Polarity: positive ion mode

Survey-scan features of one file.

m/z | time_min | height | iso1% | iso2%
106.950 | 0.33 | 2.0e4 | - | -
342.862 | 0.33 | 1.9e4 | - | -
231.988 | 0.33 | 1.9e4 | - | -
426.827 | 0.33 | 1.8e4 | - | -
698.779 | 0.33 | 1.7e4 | - | -
374.976 | 0.33 | 1.6e4 | - | -
124.922 | 0.33 | 1.6e4 | - | -
650.858 | 0.33 | 1.4e4 | - | -
362.931 | 0.33 | 1.4e4 | - | -
387.008 | 0.33 | 1.2e4 | - | -
336.845 | 0.33 | 1.2e4 | - | -
351.991 | 0.33 | 8.6e3 | - | -
367.966 | 0.33 | 8.3e3 | - | -
566.896 | 0.33 | 5.8e3 | - | -
571.931 | 0.33 | 5.2e3 | - | -
355.061 | 0.33 | 4.8e3 | - | -
575.005 | 0.33 | 4.7e3 | - | -
555.956 | 0.33 | 4.3e3 | - | -
471.136 | 0.33 | 3.1e3 | - | -
197.101 | 0.34 | 7.4e3 | - | -
179.090 | 0.34 | 5.4e3 | - | -
213.075 | 0.34 | 1.2e4 | - | -
180.904 | 0.34 | 7.5e3 | - | -
196.877 | 0.34 | 6.8e3 | - | -
185.960 | 0.35 | 2.1e4 | - | -
364.908 | 0.35 | 1.2e4 | - | -
399.148 | 0.35 | 9.1e3 | - | -
162.954 | 0.35 | 8.5e3 | - | -
151.047 | 0.35 | 7.6e3 | - | -
376.977 | 0.35 | 5.6e3 | - | -
155.042 | 0.35 | 4.9e3 | - | -
157.108 | 0.35 | 4.4e3 | - | -
164.928 | 0.35 | 4.4e3 | - | -
297.008 | 0.35 | 3.9e3 | - | -
367.142 | 0.35 | 1.7e4 | - | -
369.028 | 0.35 | 1.6e4 | - | -
348.935 | 0.35 | 1.2e4 | - | -
263.015 | 0.35 | 1.2e4 | - | -
374.100 | 0.35 | 1.0e4 | - | -
189.133 | 0.35 | 9.3e3 | - | -
152.031 | 0.35 | 7.9e3 | - | -
500.053 | 0.35 | 7.2e3 | - | -
398.030 | 0.35 | 4.6e3 | - | -
326.019 | 0.35 | 4.5e3 | - | -
304.996 | 0.35 | 4.5e3 | - | -
599.924 | 0.35 | 3.4e3 | - | -
488.062 | 0.35 | 3.4e3 | - | -
86.095 | 0.35 | 2.8e3 | - | -
113.071 | 0.36 | 1.5e4 | - | -
527.077 | 0.36 | 9.6e3 | - | -
124.999 | 0.36 | 9.4e3 | - | -
204.996 | 0.36 | 8.2e3 | - | -
115.086 | 0.36 | 6.9e3 | - | -
221.187 | 0.36 | 6.1e3 | - | -
270.070 | 0.36 | 5.7e3 | - | -
408.999 | 0.36 | 5.7e3 | - | -
298.996 | 0.36 | 4.9e3 | - | -
358.125 | 0.36 | 4.4e3 | - | -
304.163 | 0.36 | 4.1e3 | - | -
320.977 | 0.36 | 3.7e3 | - | -
446.905 | 0.36 | 3.4e3 | - | -
103.038 | 0.36 | 3.0e3 | - | -
402.969 | 0.36 | 2.9e3 | - | -
424.946 | 0.36 | 2.7e3 | - | -
181.058 | 0.36 | 2.6e3 | - | -
283.020 | 0.36 | 1.8e4 | - | -
102.054 | 0.36 | 1.1e4 | - | -
311.021 | 0.36 | 1.1e4 | - | -
490.122 | 0.36 | 7.4e3 | 21 | -
365.109 | 0.36 | 7.2e3 | - | -
362.008 | 0.36 | 4.6e3 | - | -
360.033 | 0.36 | 4.3e3 | - | -
381.082 | 0.36 | 3.9e3 | - | -
312.028 | 0.36 | 3.9e3 | - | -
324.049 | 0.37 | 1.3e4 | 8 | -
284.081 | 0.37 | 7.7e3 | - | -
192.025 | 0.37 | 6.6e3 | - | -
340.023 | 0.37 | 5.8e3 | - | -
346.036 | 0.37 | 5.0e3 | - | -
430.976 | 0.37 | 4.2e3 | - | -
80.972 | 0.37 | 3.8e3 | - | -
257.007 | 0.37 | 3.6e3 | - | -
129.065 | 0.37 | 1.2e4 | - | -
269.234 | 0.37 | 1.1e4 | - | -
320.231 | 0.37 | 8.9e3 | - | -
114.065 | 0.37 | 7.2e3 | - | -
264.118 | 0.37 | 5.1e3 | - | -
730.248 | 0.37 | 4.7e3 | - | -
100.074 | 0.37 | 2.7e3 | - | -
138.055 | 0.38 | 1.3e4 | - | -
260.057 | 0.38 | 7.5e3 | - | -
427.100 | 0.38 | 7.4e3 | - | -
227.066 | 0.38 | 6.2e3 | - | -
568.190 | 0.38 | 5.6e3 | - | -
157.059 | 0.38 | 5.3e3 | - | -
310.114 | 0.38 | 5.3e3 | - | -
354.078 | 0.38 | 5.2e3 | - | -
158.129 | 0.38 | 4.3e3 | - | -
422.111 | 0.38 | 4.1e3 | - | -
187.071 | 0.38 | 3.4e3 | - | -
260.172 | 0.38 | 3.3e3 | - | -
584.167 | 0.38 | 3.0e3 | - | -
449.080 | 0.38 | 2.8e3 | - | -
446.040 | 0.38 | 2.7e3 | - | -
705.194 | 0.38 | 1.1e4 | 23 | 14
292.108 | 0.38 | 9.7e3 | - | -
228.978 | 0.38 | 9.6e3 | - | -
102.091 | 0.38 | 9.6e3 | - | -
260.053 | 0.38 | 6.7e3 | - | -
317.196 | 0.38 | 6.4e3 | - | -
406.136 | 0.38 | 5.8e3 | - | -
314.086 | 0.38 | 5.1e3 | - | -
177.006 | 0.38 | 5.1e3 | - | -
369.250 | 0.38 | 5.0e3 | 28 | -
403.086 | 0.38 | 4.6e3 | - | -
70.064 | 0.38 | 3.6e3 | - | -
374.219 | 0.38 | 3.4e3 | - | -
450.164 | 0.38 | 2.8e3 | - | -
230.097 | 0.39 | 2.1e4 | 24 | -
361.186 | 0.39 | 1.3e4 | - | -
186.108 | 0.39 | 1.1e4 | - | -
346.042 | 0.39 | 8.7e3 | - | -
305.148 | 0.39 | 6.1e3 | - | -
547.292 | 0.39 | 5.4e3 | 31 | -
851.274 | 0.39 | 4.6e3 | - | -
362.015 | 0.39 | 4.3e3 | - | -
201.087 | 0.39 | 4.3e3 | - | -
571.189 | 0.39 | 3.8e3 | - | -
299.087 | 0.39 | 3.6e3 | - | -
428.288 | 0.39 | 3.0e3 | - | -
366.143 | 0.39 | 2.8e3 | - | -
263.088 | 0.40 | 9.4e3 | - | -
112.050 | 0.40 | 9.2e3 | - | -
189.124 | 0.40 | 7.9e3 | - | -
136.061 | 0.40 | 6.7e3 | - | -
327.069 | 0.40 | 6.6e3 | - | -
188.128 | 0.40 | 6.5e3 | - | -
123.053 | 0.40 | 6.1e3 | - | -
121.038 | 0.40 | 5.6e3 | - | -
234.908 | 0.40 | 4.3e3 | - | -
309.180 | 0.40 | 4.2e3 | - | -
166.084 | 0.40 | 4.0e3 | - | -
375.222 | 0.40 | 3.6e3 | - | -
286.155 | 0.40 | 3.5e3 | - | -
267.059 | 0.40 | 3.2e3 | - | -
282.119 | 0.40 | 2.8e3 | - | -
283.165 | 0.40 | 2.7e3 | - | -
402.105 | 0.40 | 2.7e3 | - | -
238.036 | 0.40 | 2.6e3 | - | -
192.032 | 0.40 | 7.6e3 | - | -
174.149 | 0.40 | 6.6e3 | - | -
179.991 | 0.40 | 4.0e3 | - | -
173.091 | 0.40 | 3.8e3 | - | -
182.058 | 0.40 | 3.0e3 | - | -
204.380 | 0.41 | 1.3e4 | - | -
193.930 | 0.41 | 8.0e3 | - | -
207.986 | 0.41 | 4.5e3 | 21 | 27
262.133 | 0.41 | 3.3e3 | - | -
202.038 | 0.41 | 6.7e3 | - | -
254.011 | 0.41 | 3.8e3 | - | -
154.941 | 0.41 | 2.7e3 | - | -
131.929 | 0.42 | 4.8e3 | - | -
176.120 | 0.42 | 3.9e3 | - | -
163.971 | 0.42 | 3.8e3 | - | -
115.957 | 0.42 | 2.7e3 | - | -
174.953 | 0.42 | 2.7e3 | - | -
270.952 | 0.42 | 5.5e3 | - | -
204.998 | 0.43 | 9.7e3 | - | -
161.979 | 0.43 | 9.0e3 | 15 | -
218.151 | 0.43 | 6.9e3 | 16 | -
229.155 | 0.43 | 5.1e3 | - | -
265.023 | 0.43 | 4.9e3 | - | -
169.036 | 0.43 | 4.0e3 | - | -
147.112 | 0.43 | 3.5e3 | - | -
233.915 | 0.43 | 3.6e3 | - | -
113.033 | 0.44 | 6.9e3 | - | -
112.006 | 0.45 | 4.4e3 | - | -
195.968 | 0.45 | 1.6e4 | - | -
646.049 | 0.45 | 3.7e3 | 21 | -
218.983 | 0.46 | 1.1e4 | - | -
646.042 | 0.46 | 3.3e3 | 23 | -
270.952 | 0.47 | 6.3e3 | - | -
172.975 | 0.47 | 5.9e3 | - | -
232.013 | 0.48 | 4.9e3 | - | -
185.116 | 0.48 | 3.8e3 | - | -
236.999 | 0.48 | 3.6e3 | - | -
266.892 | 0.48 | 3.5e3 | - | -
223.962 | 0.48 | 3.3e3 | - | -
156.042 | 0.49 | 1.0e4 | - | -
112.977 | 0.49 | 4.7e3 | - | -
241.976 | 0.49 | 2.6e3 | - | -
167.012 | 0.49 | 5.7e3 | - | -
123.040 | 0.49 | 5.2e3 | - | -
255.945 | 0.49 | 3.8e3 | - | -
307.914 | 0.49 | 2.9e3 | - | -
142.975 | 0.50 | 8.2e3 | - | -
165.045 | 0.50 | 4.5e3 | 16 | -
111.008 | 0.50 | 3.4e3 | - | -
128.950 | 0.51 | 1.7e4 | - | -
128.019 | 0.51 | 1.4e4 | - | -
